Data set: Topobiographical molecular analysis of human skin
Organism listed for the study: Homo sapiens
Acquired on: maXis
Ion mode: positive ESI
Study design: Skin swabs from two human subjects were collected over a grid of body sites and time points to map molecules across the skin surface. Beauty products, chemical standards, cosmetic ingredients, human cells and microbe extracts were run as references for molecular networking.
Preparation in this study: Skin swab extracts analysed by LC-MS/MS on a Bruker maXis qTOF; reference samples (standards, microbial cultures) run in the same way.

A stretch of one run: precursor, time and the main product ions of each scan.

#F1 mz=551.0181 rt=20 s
117.967 (21), 416.980 (21), 509.477 (24), 509.988 (78), 510.993 (19), 513.004 (24), 518.995 (32), 526.997 (56), 527.494 (22), 527.995 (100), 528.419 (25), 528.492 (37), 529.003 (83), 530.501 (47), 537.000 (24), 537.999 (51), 538.502 (30), 538.991 (20), 539.505 (100), 540.000 (23), 540.500 (35), 541.002 (29)

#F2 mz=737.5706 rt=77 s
173.050 (11), 189.046 (18), 191.064 (21), 209.076 (9), 225.939 (11), 327.152 (12), 335.163 (10), 337.209 (11), 339.217 (14), 354.203 (10), 357.234 (13), 389.936 (10), 407.187 (15), 409.438 (10), 418.826 (10), 452.303 (12), 455.304 (100), 455.465 (13), 456.312 (64), 457.314 (16), 459.319 (10), 594.320 (11)

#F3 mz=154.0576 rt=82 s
117.106 (15), 126.987 (9), 134.038 (13), 137.019 (14), 152.128 (12), 154.059 (100)

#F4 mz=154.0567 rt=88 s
90.945 (6), 97.932 (10), 100.995 (8), 119.039 (13), 119.104 (3), 127.025 (8), 134.986 (6), 135.104 (14), 136.110 (5), 141.048 (8), 143.066 (7), 154.059 (100)

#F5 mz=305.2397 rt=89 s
112.110 (60), 162.047 (68), 163.044 (53), 164.046 (52), 166.075 (62), 171.891 (56), 193.057 (50), 217.859 (53), 222.060 (50), 245.893 (58), 263.210 (52), 263.905 (68), 274.716 (60), 276.890 (50), 280.967 (53), 283.075 (63), 284.043 (60), 285.280 (100), 285.917 (60), 289.223 (55), 295.122 (75), 303.231 (69)

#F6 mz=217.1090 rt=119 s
128.954 (11), 151.944 (14), 152.057 (4), 152.943 (8), 156.965 (10), 157.087 (12), 170.065 (13), 175.823 (5), 176.100 (5), 202.054 (11), 217.107 (100)

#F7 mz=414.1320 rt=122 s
100.996 (9), 112.992 (17), 124.991 (7), 131.006 (8), 133.017 (9), 143.004 (10), 145.021 (15), 146.978 (7), 163.034 (8), 164.046 (8), 189.046 (8), 207.056 (8), 213.968 (8), 219.059 (15), 221.071 (7), 231.057 (9), 263.088 (9), 342.072 (7), 351.135 (100), 352.139 (22), 369.108 (7), 389.253 (7)

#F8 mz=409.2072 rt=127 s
195.063 (14), 218.191 (13), 229.072 (8), 251.275 (15), 256.066 (12), 265.050 (19), 283.199 (6), 301.288 (15), 321.205 (36), 322.376 (8), 323.070 (8), 339.225 (10), 357.231 (13), 361.390 (10), 363.018 (8), 364.768 (8), 409.208 (100)

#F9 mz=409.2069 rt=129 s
95.880 (10), 117.921 (9), 131.084 (10), 156.146 (10), 166.068 (11), 173.046 (8), 191.056 (10), 278.178 (12), 297.156 (10), 319.333 (7), 321.208 (11), 321.795 (5), 321.898 (3), 328.210 (8), 339.215 (9), 357.220 (8), 403.247 (5), 405.191 (7), 406.661 (8), 409.204 (100)

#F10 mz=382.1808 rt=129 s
128.988 (13), 132.997 (11), 156.049 (12), 159.801 (15), 170.998 (13), 208.139 (13), 228.082 (11), 241.079 (9), 265.257 (16), 266.094 (14), 290.164 (14), 321.122 (11), 321.217 (11), 322.048 (12), 322.126 (8), 323.241 (7), 339.195 (7), 340.204 (14), 354.177 (11), 357.201 (11), 379.196 (55), 380.200 (100)

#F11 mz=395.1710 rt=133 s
93.105 (9), 100.990 (10), 101.884 (5), 145.019 (7), 178.080 (6), 189.051 (9), 214.772 (11), 219.053 (7), 233.076 (6), 233.279 (8), 308.985 (9), 337.183 (5), 352.954 (7), 354.188 (6), 356.183 (8), 363.363 (6), 393.184 (6), 395.166 (100)

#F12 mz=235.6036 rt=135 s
100.933 (68), 121.101 (75), 125.138 (100), 132.044 (81), 149.013 (88), 154.060 (97), 161.997 (65), 163.993 (93), 175.024 (92), 189.024 (99), 191.071 (82), 200.984 (82), 218.126 (62), 219.053 (60), 219.125 (86), 220.049 (49), 228.103 (94), 231.109 (82), 233.109 (74), 234.079 (71)

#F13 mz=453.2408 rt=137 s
113.997 (47), 144.003 (60), 177.210 (53), 229.078 (47), 238.129 (59), 295.136 (34), 304.217 (34), 321.206 (47), 327.220 (68), 336.187 (19), 362.238 (51), 363.128 (65), 371.235 (100), 391.123 (45), 396.231 (56), 415.340 (58), 416.135 (40)

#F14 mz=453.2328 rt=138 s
123.085 (3), 159.038 (5), 168.107 (2), 179.005 (3), 203.000 (4), 286.263 (6), 299.041 (6), 319.216 (7), 321.210 (7), 335.039 (4), 337.154 (7), 337.183 (6), 341.202 (6), 365.151 (4), 365.939 (4), 371.194 (4), 371.232 (5), 372.225 (5), 391.757 (4), 393.472 (6), 435.277 (6), 453.234 (100)

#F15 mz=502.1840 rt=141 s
112.997 (9), 124.990 (8), 145.019 (22), 158.103 (9), 175.029 (12), 179.005 (9), 188.953 (8), 189.044 (15), 201.044 (8), 215.067 (9), 219.056 (21), 233.070 (19), 263.082 (22), 289.098 (8), 395.167 (9), 439.188 (100), 440.191 (31), 441.192 (16), 455.164 (12), 456.446 (10), 500.253 (9), 502.183 (31)

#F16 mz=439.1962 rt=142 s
134.031 (5), 145.024 (13), 151.072 (3), 152.998 (8), 154.997 (8), 190.040 (10), 192.099 (10), 229.967 (9), 248.819 (6), 278.252 (12), 336.180 (7), 358.737 (7), 396.195 (4), 397.233 (8), 414.080 (8), 416.241 (6), 436.872 (4), 437.197 (7), 439.194 (100)

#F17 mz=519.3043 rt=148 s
133.086 (15), 163.034 (19), 165.024 (14), 189.042 (15), 195.134 (23), 234.143 (14), 237.068 (18), 249.063 (16), 250.135 (16), 251.143 (16), 252.156 (33), 263.091 (15), 271.023 (17), 295.187 (29), 307.178 (30), 313.196 (15), 342.184 (17), 475.277 (15), 483.218 (42), 484.213 (16), 491.177 (22), 519.306 (100)

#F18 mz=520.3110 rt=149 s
101.064 (49), 133.089 (38), 160.882 (46), 165.044 (45), 177.044 (40), 178.125 (42), 205.120 (41), 268.106 (49), 269.156 (44), 295.173 (42), 313.030 (40), 340.237 (49), 351.211 (46), 357.225 (40), 359.140 (53), 395.230 (40), 467.257 (49), 474.397 (43), 480.491 (40), 483.203 (88), 484.217 (45), 520.307 (100)

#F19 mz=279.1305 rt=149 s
88.007 (4), 100.993 (3), 138.046 (3), 155.106 (4), 159.055 (3), 165.976 (3), 168.073 (4), 182.071 (4), 204.085 (7), 212.954 (4), 225.064 (4), 227.098 (3), 230.166 (4), 237.117 (3), 239.137 (3), 240.175 (4), 244.218 (3), 258.056 (3), 263.078 (5), 265.163 (4), 269.989 (4), 279.128 (100)

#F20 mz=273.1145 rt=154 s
100.093 (19), 108.871 (15), 116.966 (17), 118.967 (18), 119.969 (19), 125.033 (16), 132.021 (18), 140.036 (17), 154.039 (22), 158.962 (26), 171.941 (17), 176.053 (18), 193.016 (15), 212.075 (16), 220.075 (17), 228.085 (17), 229.072 (24), 241.090 (18), 242.096 (19), 252.099 (20), 260.028 (16), 273.111 (100)

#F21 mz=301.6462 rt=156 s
101.063 (80), 132.044 (81), 135.113 (72), 145.016 (67), 147.103 (74), 189.084 (85), 207.125 (72), 213.105 (89), 219.120 (71), 220.102 (73), 226.119 (80), 234.115 (69), 238.157 (100), 240.243 (71), 242.019 (69), 248.110 (86), 251.092 (69), 251.143 (66), 260.153 (76), 269.169 (69), 283.259 (80), 299.258 (75)

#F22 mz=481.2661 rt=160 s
185.046 (3), 253.060 (7), 283.785 (3), 308.122 (8), 326.170 (11), 343.204 (4), 354.765 (6), 366.792 (5), 387.176 (8), 479.248 (8), 481.266 (100)

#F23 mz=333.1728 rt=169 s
119.058 (2), 133.086 (3), 140.876 (1), 141.898 (1), 181.044 (2), 183.081 (2), 215.061 (2), 216.066 (2), 225.127 (2), 232.802 (2), 234.076 (2), 264.131 (2), 269.153 (2), 278.103 (2), 322.185 (3), 322.685 (4), 323.174 (3), 323.663 (1), 330.668 (25), 330.702 (1), 331.171 (7), 333.174 (100)

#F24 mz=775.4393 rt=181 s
205.120 (7), 211.065 (9), 212.069 (9), 229.099 (10), 230.112 (8), 231.051 (8), 237.056 (7), 339.225 (7), 340.233 (9), 371.224 (8), 464.900 (7), 491.296 (11), 493.325 (30), 549.281 (7), 626.147 (9), 639.986 (6), 645.347 (8), 755.462 (7), 771.482 (10), 773.221 (8), 773.414 (6), 775.437 (100)

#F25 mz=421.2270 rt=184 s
120.155 (5), 172.834 (4), 220.061 (4), 234.112 (4), 253.038 (4), 261.143 (4), 264.086 (4), 273.139 (4), 313.689 (5), 321.214 (5), 362.219 (5), 384.234 (5), 410.240 (27), 410.405 (4), 410.742 (6), 411.238 (4), 411.737 (4), 417.837 (4), 418.213 (6), 418.720 (15), 419.213 (9), 421.226 (100)

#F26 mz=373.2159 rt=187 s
80.102 (8), 87.886 (7), 131.072 (7), 188.104 (6), 199.133 (7), 210.119 (10), 217.102 (11), 221.136 (12), 232.129 (12), 243.154 (8), 251.143 (7), 254.147 (7), 263.152 (6), 276.161 (13), 287.163 (7), 298.170 (7), 329.682 (6), 330.373 (7), 351.196 (7), 362.727 (20), 363.231 (7), 373.217 (100)

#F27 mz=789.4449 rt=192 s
251.215 (10), 281.187 (8), 299.193 (8), 309.216 (12), 327.098 (9), 343.208 (12), 416.870 (9), 504.309 (11), 507.298 (9), 509.338 (8), 511.505 (9), 595.441 (9), 656.839 (7), 674.401 (11), 676.402 (9), 707.356 (14), 727.410 (12), 769.425 (7), 785.483 (7), 785.522 (10), 786.850 (14), 789.450 (100)

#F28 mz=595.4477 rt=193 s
126.055 (10), 128.119 (12), 184.174 (26), 185.172 (16), 192.135 (10), 206.152 (12), 222.019 (11), 243.243 (18), 251.213 (32), 252.218 (10), 281.177 (11), 281.200 (11), 309.218 (85), 310.218 (21), 337.191 (9), 357.209 (10), 449.325 (10), 449.821 (16), 505.292 (10), 511.275 (11), 593.435 (11), 595.445 (100)

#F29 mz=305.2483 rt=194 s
143.030 (77), 163.097 (88), 174.811 (97), 184.171 (86), 194.076 (69), 198.059 (86), 205.074 (95), 216.979 (72), 223.111 (83), 229.235 (86), 239.977 (85), 249.180 (88), 250.028 (66), 264.196 (100), 270.719 (82), 272.184 (85), 283.035 (82), 285.191 (98), 288.060 (69), 303.173 (92), 303.204 (85), 303.232 (88)

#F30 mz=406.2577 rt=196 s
121.107 (28), 124.081 (33), 135.116 (26), 177.116 (29), 189.044 (25), 198.118 (30), 199.127 (100), 211.064 (25), 215.103 (26), 221.137 (81), 239.155 (49), 243.151 (61), 265.165 (80), 287.182 (60), 289.206 (25), 315.001 (29), 321.215 (97), 339.223 (92), 357.235 (60), 362.742 (25), 367.220 (25), 375.695 (28)

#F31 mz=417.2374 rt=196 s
114.953 (43), 175.056 (35), 188.103 (47), 210.120 (100), 227.074 (40), 239.152 (46), 241.131 (35), 253.136 (54), 266.805 (41), 276.149 (36), 276.794 (35), 298.163 (42), 320.195 (63), 337.176 (35), 361.020 (56), 375.133 (45), 391.206 (40), 395.246 (41), 396.235 (37), 406.261 (42), 414.762 (97), 415.268 (80)

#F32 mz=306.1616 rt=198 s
110.047 (32), 126.023 (31), 130.052 (35), 145.020 (68), 162.991 (30), 163.100 (39), 174.075 (57), 179.002 (32), 183.083 (65), 189.044 (67), 196.088 (82), 197.019 (30), 199.180 (32), 218.100 (30), 233.068 (100), 243.143 (34), 247.086 (41), 251.084 (72), 256.079 (40), 263.146 (36), 277.100 (49), 284.159 (31)

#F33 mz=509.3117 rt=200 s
146.024 (20), 163.032 (19), 207.033 (20), 228.158 (24), 278.117 (20), 283.172 (23), 328.661 (22), 348.669 (21), 379.658 (20), 409.257 (24), 428.254 (20), 450.266 (22), 458.731 (23), 469.251 (38), 472.258 (39), 479.733 (22), 487.524 (28), 488.229 (25), 489.226 (28), 505.690 (20), 507.301 (23), 509.310 (100)

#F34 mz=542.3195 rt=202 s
192.121 (17), 262.056 (16), 335.192 (16), 357.220 (22), 445.245 (16), 470.264 (19), 476.275 (16), 483.833 (22), 489.301 (19), 489.981 (16), 491.790 (26), 498.199 (16), 502.011 (23), 510.003 (52), 510.522 (19), 519.003 (16), 519.517 (18), 522.728 (18), 539.837 (32), 540.334 (40), 540.741 (18), 542.314 (100)

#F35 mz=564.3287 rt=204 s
109.104 (7), 121.105 (6), 143.071 (7), 155.880 (7), 283.125 (7), 302.256 (7), 393.215 (7), 437.244 (9), 442.776 (6), 481.262 (8), 482.269 (8), 494.274 (6), 502.757 (8), 518.973 (7), 538.168 (7), 543.312 (7), 547.525 (8), 553.332 (6), 553.832 (6), 561.849 (38), 562.357 (10), 564.326 (100)

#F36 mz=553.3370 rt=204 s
176.031 (6), 177.120 (9), 185.011 (5), 221.145 (5), 321.220 (5), 368.233 (5), 465.273 (5), 472.657 (6), 500.288 (5), 501.735 (5), 509.981 (5), 510.017 (6), 516.280 (5), 528.502 (6), 529.000 (5), 530.507 (7), 531.313 (9), 539.507 (6), 547.333 (7), 551.315 (5), 551.835 (8), 553.338 (100)

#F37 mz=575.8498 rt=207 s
102.067 (8), 125.118 (8), 133.088 (12), 177.118 (13), 293.178 (8), 321.210 (7), 324.222 (7), 324.699 (7), 436.212 (8), 453.976 (8), 456.285 (8), 459.290 (11), 461.291 (8), 514.235 (9), 522.823 (12), 531.832 (7), 538.299 (8), 553.322 (16), 555.265 (7), 559.309 (7), 566.342 (9), 575.852 (100)

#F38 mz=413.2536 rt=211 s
89.063 (21), 133.088 (40), 177.115 (37), 199.125 (66), 214.137 (24), 221.141 (21), 239.143 (35), 258.072 (23), 277.172 (33), 287.686 (23), 289.845 (22), 290.181 (27), 322.737 (21), 324.692 (24), 339.232 (31), 371.225 (30), 383.848 (23), 390.256 (26), 390.852 (21), 405.183 (25), 409.269 (23), 413.259 (100)

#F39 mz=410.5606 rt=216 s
145.016 (21), 233.074 (21), 240.115 (16), 252.153 (14), 306.184 (14), 309.178 (16), 321.211 (36), 331.904 (15), 340.228 (21), 367.217 (16), 367.405 (15), 382.197 (16), 383.700 (15), 389.222 (14), 398.658 (15), 402.894 (14), 403.228 (42), 406.120 (20), 407.901 (18), 408.366 (14), 408.737 (14), 408.888 (100)

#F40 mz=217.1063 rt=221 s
128.965 (10), 129.986 (11), 134.947 (13), 171.084 (15), 191.061 (4), 196.971 (15), 215.092 (18), 217.107 (100)

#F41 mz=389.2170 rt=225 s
80.089 (10), 116.986 (9), 149.042 (13), 191.004 (14), 205.117 (10), 216.042 (10), 216.991 (11), 225.046 (9), 286.035 (12), 331.129 (10), 342.247 (13), 348.105 (11), 363.079 (8), 383.123 (11), 386.937 (18), 387.117 (10), 387.242 (14), 389.217 (100)

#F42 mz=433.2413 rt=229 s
89.022 (15), 160.975 (13), 283.172 (10), 305.231 (13), 311.157 (14), 332.393 (6), 343.171 (14), 357.160 (12), 357.235 (14), 371.228 (14), 377.378 (20), 377.993 (19), 389.222 (12), 403.211 (15), 409.696 (15), 409.724 (6), 413.291 (13), 416.265 (14), 416.306 (12), 429.684 (13), 429.985 (17), 433.243 (100)

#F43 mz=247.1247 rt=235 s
95.050 (13), 121.096 (13), 144.062 (15), 145.019 (13), 149.016 (12), 157.010 (10), 191.059 (10), 204.075 (12), 209.088 (7), 211.071 (10), 222.078 (15), 225.103 (19), 231.135 (9), 235.002 (7), 245.111 (12), 245.179 (17), 245.220 (12), 247.123 (100)

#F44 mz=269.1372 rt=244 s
95.086 (15), 127.155 (15), 139.054 (19), 143.111 (17), 145.052 (15), 153.054 (16), 158.960 (16), 169.070 (19), 189.046 (27), 192.839 (17), 211.100 (14), 227.059 (15), 228.022 (15), 228.158 (21), 230.094 (16), 230.124 (14), 238.101 (16), 238.295 (19), 245.070 (14), 249.070 (16), 267.192 (16), 269.136 (100)

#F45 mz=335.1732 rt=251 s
143.104 (9), 151.097 (8), 167.067 (7), 168.892 (8), 183.844 (9), 189.081 (8), 195.089 (11), 199.121 (8), 201.119 (7), 233.109 (10), 239.152 (7), 241.926 (8), 263.083 (12), 270.055 (8), 302.713 (10), 303.125 (9), 314.207 (9), 318.208 (8), 327.191 (8), 333.211 (12), 333.275 (7), 335.176 (100)

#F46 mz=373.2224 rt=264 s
183.041 (8), 187.149 (5), 231.121 (8), 294.958 (8), 371.290 (12), 373.223 (100)

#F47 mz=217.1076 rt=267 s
92.062 (4), 119.088 (4), 132.933 (5), 133.022 (10), 135.929 (7), 137.926 (4), 145.017 (5), 149.110 (6), 154.061 (15), 169.019 (7), 179.096 (5), 192.127 (7), 197.969 (5), 212.148 (10), 215.078 (8), 217.106 (100)

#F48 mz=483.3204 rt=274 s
100.971 (11), 110.106 (12), 127.113 (16), 146.020 (12), 171.139 (100), 172.144 (14), 207.125 (12), 240.236 (10), 261.141 (14), 289.209 (11), 312.102 (14), 334.228 (10), 340.226 (17), 377.246 (11), 417.065 (12), 417.244 (11), 435.219 (17), 439.296 (13), 440.230 (10), 468.316 (11), 469.169 (10), 483.320 (37)

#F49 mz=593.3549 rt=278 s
260.288 (10), 300.892 (7), 327.288 (4), 396.461 (11), 406.216 (11), 446.244 (9), 485.765 (8), 486.102 (9), 573.693 (4), 574.279 (4), 584.026 (4), 585.301 (4), 586.861 (6), 587.295 (8), 590.423 (12), 593.353 (100)

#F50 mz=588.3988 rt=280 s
123.983 (17), 133.086 (9), 171.139 (72), 172.139 (15), 233.141 (37), 234.146 (20), 289.203 (22), 312.084 (17), 315.213 (18), 323.345 (12), 345.308 (15), 403.279 (17), 432.696 (19), 449.225 (13), 449.258 (18), 483.330 (13), 540.223 (13), 571.373 (100), 572.376 (57), 573.378 (19), 584.743 (12), 588.404 (90)

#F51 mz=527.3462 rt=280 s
86.925 (7), 141.820 (7), 145.091 (13), 170.969 (7), 171.107 (6), 171.140 (100), 172.144 (41), 177.117 (8), 189.119 (6), 215.164 (16), 233.139 (6), 240.243 (8), 271.190 (6), 277.178 (6), 303.229 (13), 377.254 (7), 399.032 (6), 409.354 (6), 421.279 (6), 483.312 (7), 525.269 (7), 527.345 (40)

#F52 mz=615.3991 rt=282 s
109.110 (13), 133.091 (14), 171.139 (60), 172.146 (23), 191.125 (14), 215.134 (14), 220.911 (13), 223.149 (14), 228.155 (14), 239.157 (14), 240.236 (19), 277.175 (18), 289.206 (14), 327.692 (18), 357.092 (15), 382.244 (16), 422.277 (15), 566.304 (16), 573.393 (15), 582.268 (15), 612.336 (13), 615.394 (100)

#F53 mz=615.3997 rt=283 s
145.021 (13), 171.140 (93), 172.142 (13), 189.130 (14), 193.071 (13), 199.127 (12), 207.125 (13), 233.135 (14), 251.149 (12), 265.170 (13), 283.182 (14), 303.218 (26), 327.181 (16), 332.261 (14), 359.238 (14), 365.247 (13), 410.288 (15), 455.312 (15), 532.258 (15), 571.376 (37), 595.339 (21), 615.402 (100)

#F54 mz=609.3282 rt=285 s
171.143 (9), 189.043 (8), 245.061 (8), 253.051 (8), 255.258 (9), 284.160 (10), 327.182 (19), 343.293 (13), 357.239 (9), 367.017 (10), 373.224 (8), 484.223 (8), 510.084 (12), 543.237 (10), 544.778 (10), 565.292 (18), 566.295 (13), 574.355 (8), 589.481 (8), 607.271 (9), 607.497 (9), 609.328 (100)

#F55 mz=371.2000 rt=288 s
102.037 (29), 139.054 (33), 171.141 (100), 174.078 (33), 181.074 (31), 189.047 (57), 211.093 (33), 233.069 (56), 233.103 (29), 251.067 (32), 255.123 (31), 263.088 (29), 269.072 (29), 277.099 (50), 277.127 (66), 299.144 (28), 302.142 (30), 308.148 (53), 333.122 (31), 347.100 (30), 351.131 (28), 368.718 (30)

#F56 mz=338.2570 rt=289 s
94.943 (8), 109.100 (6), 127.115 (10), 165.164 (6), 171.139 (100), 172.145 (19), 173.145 (7), 177.118 (8), 180.087 (8), 189.100 (7), 198.132 (8), 207.036 (7), 224.194 (6), 227.170 (6), 269.153 (6), 289.142 (7), 295.091 (11), 307.107 (6), 321.234 (10), 322.252 (6), 335.152 (7), 336.150 (6)

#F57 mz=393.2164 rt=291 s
127.114 (5), 128.137 (5), 167.064 (5), 171.140 (20), 172.141 (7), 210.921 (5), 233.102 (6), 263.082 (5), 270.149 (5), 302.740 (6), 303.187 (4), 307.114 (5), 321.206 (4), 326.655 (5), 335.159 (6), 335.775 (5), 355.189 (5), 359.274 (5), 367.234 (5), 369.258 (5), 371.267 (5), 393.217 (100)

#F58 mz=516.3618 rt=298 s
77.914 (21), 127.113 (21), 171.136 (28), 178.062 (26), 179.013 (23), 185.011 (20), 196.913 (18), 260.908 (18), 277.185 (25), 303.215 (22), 329.935 (26), 347.252 (25), 353.167 (25), 363.117 (19), 375.197 (28), 393.271 (21), 409.285 (23), 416.286 (20), 455.329 (27), 478.349 (26), 497.331 (49), 514.363 (100)

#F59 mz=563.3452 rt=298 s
147.043 (4), 161.016 (5), 199.175 (7), 266.256 (6), 282.162 (5), 283.264 (5), 347.170 (5), 348.264 (8), 371.228 (5), 400.328 (5), 437.305 (7), 461.385 (4), 480.482 (8), 489.490 (6), 498.492 (8), 503.309 (5), 540.491 (6), 561.230 (4), 561.319 (6), 561.395 (5), 561.843 (5), 563.349 (100)

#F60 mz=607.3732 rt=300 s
149.139 (12), 185.054 (9), 189.029 (9), 209.070 (9), 265.167 (8), 321.216 (10), 322.228 (9), 329.679 (7), 339.219 (11), 340.226 (7), 373.147 (10), 448.951 (7), 457.254 (11), 540.663 (8), 543.395 (7), 570.020 (10), 575.925 (8), 603.468 (8), 604.368 (12), 605.359 (19), 605.481 (9), 607.372 (100)
